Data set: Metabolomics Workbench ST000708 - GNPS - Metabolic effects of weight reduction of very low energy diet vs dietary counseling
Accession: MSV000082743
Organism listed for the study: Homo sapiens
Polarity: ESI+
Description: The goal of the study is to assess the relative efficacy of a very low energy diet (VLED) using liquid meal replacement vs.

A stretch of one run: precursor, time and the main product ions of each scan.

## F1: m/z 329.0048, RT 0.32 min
80.974/5
98.984/100
153.073/5
174.991/34
176.988/23
208.876/6
251.001/17
252.994/42
270.143/4
276.186/3
293.088/3
311.089/6
311.188/4
329.004/86

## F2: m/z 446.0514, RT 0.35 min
104.992/12
112.895/12
116.890/10
140.066/12
149.994/13
162.977/24
184.094/24
200.066/100
244.988/12
246.948/11
282.069/10
326.982/44
363.939/10
364.005/27

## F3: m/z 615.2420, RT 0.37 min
204.967/21
268.997/24
284.972/21
286.971/80
294.871/14
368.972/15
433.013/12
448.981/14
450.814/12
450.976/75
516.843/12
532.987/63
597.230/21
615.250/100

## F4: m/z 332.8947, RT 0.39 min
136.940/100
168.947/4
234.177/1
234.916/75
332.894/28

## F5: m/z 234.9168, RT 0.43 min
136.940/100
152.972/1
179.104/2
234.916/24

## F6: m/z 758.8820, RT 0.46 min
300.944/22
316.918/15
398.917/25
496.896/42
562.919/20
615.788/21
660.805/43
660.888/22
661.066/54
661.233/43
698.889/11
699.002/100
699.135/50
758.882/35

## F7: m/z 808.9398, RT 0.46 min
112.898/5
425.144/100
666.839/39
666.885/52
748.833/14

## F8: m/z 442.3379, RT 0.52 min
59.052/5
59.057/3
117.091/10
157.120/3
175.131/13
233.172/7
291.210/1
389.216/1
407.223/4
407.285/3
425.198/1
425.257/2
425.308/100
442.335/95

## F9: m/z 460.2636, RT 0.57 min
74.099/4
105.067/2
107.090/2
119.086/23
135.082/6
281.130/8
376.248/3
397.211/4
400.122/3
415.185/1
415.211/37
425.353/7
443.187/2
460.267/100

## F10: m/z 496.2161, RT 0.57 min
283.181/2
327.101/1
390.985/1
398.240/11
398.271/1
414.212/100
425.320/2
461.336/1
479.171/2
479.196/1
479.340/2
496.221/12

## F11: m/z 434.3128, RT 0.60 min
59.063/9
119.085/25
120.089/17
121.091/4
135.079/12
136.084/8
281.132/3
282.140/5
283.148/6
415.886/3
416.209/4
416.312/5
417.217/100
434.311/83

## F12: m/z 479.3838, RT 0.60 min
88.103/1
88.114/1
102.127/15
103.130/6
104.109/1
104.130/1
104.137/1
159.121/1
443.353/2
461.214/1
461.325/2
477.848/1
479.380/100

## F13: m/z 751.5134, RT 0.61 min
302.189/1
375.057/1
376.259/100
437.191/16
751.507/32

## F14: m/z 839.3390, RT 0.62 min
425.133/23
453.166/100
463.364/9
464.365/10
839.340/18

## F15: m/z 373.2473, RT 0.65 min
59.063/12
88.113/80
159.075/5
162.122/4
176.081/4
201.060/15
271.921/6
271.944/13
286.140/88
315.184/7
320.267/5
355.264/9
356.111/16
373.250/100

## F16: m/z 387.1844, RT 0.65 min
71.051/1
83.051/2
105.070/20
119.049/1
121.064/4
175.015/37
227.045/3
231.075/7
267.119/2
275.068/10
331.129/100
369.173/2

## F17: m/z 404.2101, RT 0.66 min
83.050/1
105.070/6
121.065/4
175.015/17
227.047/2
231.078/4
267.122/3
275.067/6
331.131/65
387.191/100
404.216/11

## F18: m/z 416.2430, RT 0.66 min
91.055/3
107.088/3
108.091/2
115.053/2
117.071/2
119.086/100
120.089/60
133.065/2
135.080/8
136.084/5
282.136/2
296.122/2
320.920/2
398.211/2

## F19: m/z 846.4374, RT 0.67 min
119.085/10
135.079/2
263.133/1
281.138/4
281.155/1
295.117/2
415.212/100
432.236/50
460.275/2
786.919/1
846.444/33

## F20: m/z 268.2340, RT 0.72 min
84.082/30
106.963/32
127.086/27
143.155/92
149.024/100
167.150/40
177.058/26
185.128/19
191.150/60
209.162/49
226.080/27
226.161/34
251.167/43
251.189/58

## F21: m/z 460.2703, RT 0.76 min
119.085/46
135.079/20
363.302/15
363.322/9
380.327/13
389.335/12
397.329/8
400.188/7
415.210/100
425.305/7
443.228/22
443.267/6
443.312/10
443.335/14

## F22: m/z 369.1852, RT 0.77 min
83.052/15
105.072/6
175.013/15
193.098/6
257.055/13
279.009/12
308.941/5
308.959/10
308.990/4
309.103/5
309.185/11
313.121/77
352.218/9
369.183/100

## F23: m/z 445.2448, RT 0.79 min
59.063/14
271.195/1
318.912/1
384.937/1
387.181/1
410.302/1
410.328/1
428.343/1
428.371/1
428.899/3
445.245/100

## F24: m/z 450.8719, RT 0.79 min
98.985/9
208.952/4
210.947/10
320.913/4
320.929/5
321.918/12
322.918/8
323.918/16
331.149/4
409.165/6
410.177/8
432.882/9
433.886/100
450.869/50

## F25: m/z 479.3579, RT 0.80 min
88.115/14
357.233/1
358.950/2
358.965/2
419.256/3
461.198/3
461.272/2
461.322/1
461.352/1
479.356/100

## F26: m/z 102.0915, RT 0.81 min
58.067/2
60.048/100
60.085/9
74.097/1
102.093/66

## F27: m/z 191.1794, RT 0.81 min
69.073/11
77.040/9
79.057/16
91.056/20
93.070/6
105.073/27
107.089/13
121.100/32
133.105/39
135.113/51
135.123/30
149.127/20
173.086/30
191.182/100

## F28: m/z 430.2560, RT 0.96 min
88.113/100
89.120/3
102.127/1
133.104/2
207.173/2
310.231/3
349.322/2
370.004/2
388.194/1
395.322/2
412.329/1
413.288/20
413.323/2
430.257/97

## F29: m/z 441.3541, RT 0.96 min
180.980/56
198.988/50
199.996/31
321.137/100
321.225/29
363.305/29
377.341/81
381.145/30
381.201/26
381.247/72
387.317/32
405.334/58
423.353/65
424.245/48

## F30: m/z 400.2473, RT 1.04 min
88.079/4
88.113/100
239.131/2
257.969/3
272.255/2
299.156/2
338.982/2
347.279/1
364.287/1
365.301/4
383.281/3
400.244/34
